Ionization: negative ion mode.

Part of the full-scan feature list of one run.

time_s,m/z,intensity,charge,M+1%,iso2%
981,832.632,1.9e1,-,-,-
981,234.819,1.8e1,-,-,-
981,496.097,1.7e1,-,-,-
981,921.659,2.8e1,-,-,-
981,571.399,1.4e1,-,-,-
982,897.666,2.7e1,-,-,-
982,1016.587,2.6e1,-,-,-
982,978.569,2.2e1,-,-,-
982,223.838,1.7e1,-,-,-
982,931.688,6.5e1,-,-,-
982,714.486,6.4e1,-,-,-
982,886.688,6.0e1,-,-,-
982,924.655,3.3e1,-,-,-
982,925.680,3.2e1,-,-,-
982,656.512,2.8e1,-,-,-
983,1005.703,5.6e1,-,-,-
983,935.658,3.5e1,1,86,-
983,945.665,3.2e1,-,-,-
983,153.868,3.1e1,-,-,-
983,125.902,2.4e1,-,-,-
983,829.597,1.5e1,-,-,-
983,125.931,1.4e1,-,-,-
983,143.866,1.3e1,-,-,-
983,479.344,4.5e1,-,-,-
983,952.673,2.8e1,-,-,-
983,988.620,2.4e1,-,-,-
983,926.239,1.3e1,-,-,-
984,178.836,1.7e1,-,-,-
984,1014.564,6.0e1,-,-,-
984,1040.557,3.1e1,-,-,-
984,815.599,1.3e1,-,-,-
985,991.608,6.5e1,-,-,-
985,264.169,1.8e1,-,-,-
985,1022.752,2.8e1,-,-,-
985,595.242,2.5e1,-,-,-
986,847.627,2.9e1,-,-,-
986,767.615,2.8e1,-,-,-
986,199.855,2.1e1,-,-,-
986,622.166,1.3e1,-,-,-
986,164.837,6.1e1,-,-,-
986,134.865,5.4e1,-,-,-
986,905.684,4.2e1,-,-,-
986,492.102,3.6e1,-,-,-
986,658.153,1.8e1,-,-,-
987,453.327,3.8e1,-,-,-
987,1008.719,3.3e1,-,-,-
987,937.651,3.2e1,-,-,-
987,642.461,2.8e1,-,-,-
987,1017.613,2.2e1,-,-,-
987,844.374,1.5e1,-,-,-
987,699.497,5.4e1,-,-,-
987,575.430,4.6e1,-,-,-
987,923.649,4.5e1,-,-,-
987,945.681,3.6e1,-,-,-
987,135.898,2.4e1,-,-,-
987,755.547,2.2e1,-,-,-
988,846.621,5.1e1,-,-,-
988,943.689,3.4e1,-,-,-
988,223.800,2.2e1,-,-,-
988,608.187,1.7e1,-,-,-
988,990.594,6.1e1,-,-,-
988,919.678,4.7e1,1,56,-
988,831.607,4.1e1,-,-,-
988,492.112,3.0e1,-,-,-
988,939.663,2.7e1,-,-,-
988,249.148,1.9e1,-,-,-
989,935.666,4.9e1,-,-,-
989,912.661,2.8e1,-,-,-
989,699.508,5.8e1,-,-,-
989,780.628,4.6e1,-,-,-
989,437.340,4.1e1,-,-,-
989,698.493,3.9e1,-,-,-
989,691.532,2.2e1,-,-,-
989,898.659,1.9e1,-,-,-
989,709.559,1.9e1,-,-,-
989,965.656,1.9e1,-,-,-
989,541.423,1.5e1,-,-,-
989,1063.817,1.3e1,-,-,-
990,494.104,3.3e1,-,-,-
990,667.495,2.7e1,-,-,-
990,976.558,2.1e1,-,-,-
990,945.657,4.3e1,-,-,-
990,1013.574,4.2e1,-,-,-
990,615.477,3.6e1,-,-,-
990,123.902,3.5e1,-,-,-
990,527.439,3.1e1,-,-,-
990,349.236,2.9e1,-,-,-
990,861.618,2.9e1,-,-,-
990,938.676,1.8e1,-,-,-
991,714.483,5.6e1,-,-,-
991,549.473,4.2e1,-,-,-
991,1029.556,4.1e1,1,73,-
991,1042.568,3.0e1,-,-,-
991,599.362,1.7e1,-,-,-
991,381.266,1.1e1,-,-,-
991,101.932,3.4e1,-,-,-
991,787.584,3.3e1,-,-,-
991,438.354,1.7e1,-,-,-
992,933.670,5.6e1,1,73,-
992,1027.581,4.8e1,-,-,-
992,479.348,3.7e1,-,-,-
992,482.333,3.0e1,-,-,-
992,791.583,2.5e1,-,-,-
992,1023.734,2.3e1,-,-,-
993,911.673,3.7e1,-,-,-
993,1015.576,3.3e1,-,-,-
993,494.101,3.2e1,-,-,-
993,1013.605,2.8e1,-,-,-
993,135.898,1.9e1,-,-,-
994,781.642,5.0e1,-,-,-
994,612.155,2.7e1,-,-,-
994,883.658,2.5e1,-,-,-
994,949.659,2.3e1,1,83,-
994,576.189,5.3e1,-,-,-
994,671.507,5.1e1,-,-,-
994,937.667,4.7e1,-,-,-
994,1008.734,3.8e1,-,-,-
994,782.634,3.2e1,-,-,-
994,144.924,3.0e1,-,-,-
994,578.195,2.6e1,-,-,-
994,1063.785,1.8e1,-,-,-
994,1109.783,1.6e1,-,-,-
994,926.212,1.4e1,-,-,-
995,601.434,2.6e1,-,-,-
995,808.400,2.1e1,-,-,-
995,466.345,3.4e1,-,-,-
995,113.924,3.3e1,-,-,-
995,949.685,2.5e1,-,-,-
995,955.629,2.5e1,-,-,-
995,884.648,2.4e1,-,-,-
995,118.900,1.3e1,-,-,-
996,1009.719,2.8e1,-,-,-
996,1179.847,1.1e1,-,-,-
996,667.504,3.2e1,-,-,-
996,961.678,2.5e1,-,-,-
996,1036.734,2.5e1,-,-,-
996,806.595,2.4e1,-,-,-
996,713.182,2.1e1,-,-,-
997,923.661,6.4e1,-,-,-
997,829.607,2.2e1,-,-,-
998,523.356,6.4e1,-,-,-
998,897.664,4.8e1,-,-,-
998,780.632,4.5e1,-,-,-
998,293.175,2.1e1,-,-,-
998,741.553,2.1e1,-,-,-
999,936.660,4.8e1,-,-,-
999,496.321,4.6e1,-,-,-
999,803.578,3.8e1,-,-,-
999,164.837,3.7e1,-,-,-
999,818.602,3.1e1,-,-,-
999,136.860,3.1e1,-,-,-
999,1035.732,5.0e1,-,-,-
999,939.670,4.1e1,-,-,-
999,924.667,3.6e1,-,-,-
999,144.918,2.9e1,-,-,-
999,494.110,2.7e1,-,-,-
999,806.627,2.6e1,-,-,-
999,881.652,2.3e1,-,-,-
1000,957.670,4.1e1,-,-,-
1000,995.733,3.8e1,-,-,-
1000,725.545,3.2e1,-,-,-
1000,656.514,3.1e1,-,-,-
1000,715.477,2.9e1,-,-,-
1000,1049.755,2.7e1,-,-,-
1000,513.365,2.0e1,-,-,-
1000,1033.708,1.9e1,-,-,-
1000,877.598,1.5e1,-,-,-
1000,876.663,3.1e1,-,-,-
1000,101.929,2.9e1,-,-,-
1000,482.342,2.7e1,-,-,-
1000,691.556,2.3e1,-,-,-
1001,937.673,5.1e1,1,49,-
1001,793.619,3.8e1,-,-,-
1001,860.654,3.1e1,-,-,-
1001,759.596,2.9e1,-,-,-
1001,804.584,2.6e1,-,-,-
1001,125.900,2.4e1,-,-,-
1001,529.447,1.7e1,-,-,-
1001,817.608,6.1e1,-,-,-
1001,200.859,3.3e1,-,-,-
1001,737.541,3.0e1,-,-,-
1001,960.683,2.7e1,-,-,-
1001,144.924,2.6e1,-,-,-
1001,643.559,2.3e1,-,-,-
1001,825.621,2.0e1,-,-,-
1002,859.629,5.9e1,-,-,-
1002,920.683,4.6e1,-,-,-
1002,117.923,3.7e1,-,-,-
1002,805.624,3.2e1,-,-,-
1002,962.680,2.0e1,-,-,-
1002,524.351,1.8e1,-,-,-
1002,782.632,4.6e1,-,-,-
1002,907.646,4.6e1,-,-,-
1002,681.534,3.9e1,-,-,-
1002,135.894,3.0e1,-,-,-
1003,943.683,5.9e1,-,-,-
1003,349.235,4.2e1,-,-,-
1003,717.547,3.1e1,-,-,-
1003,884.663,2.4e1,-,-,-
1003,795.592,4.1e1,-,-,-
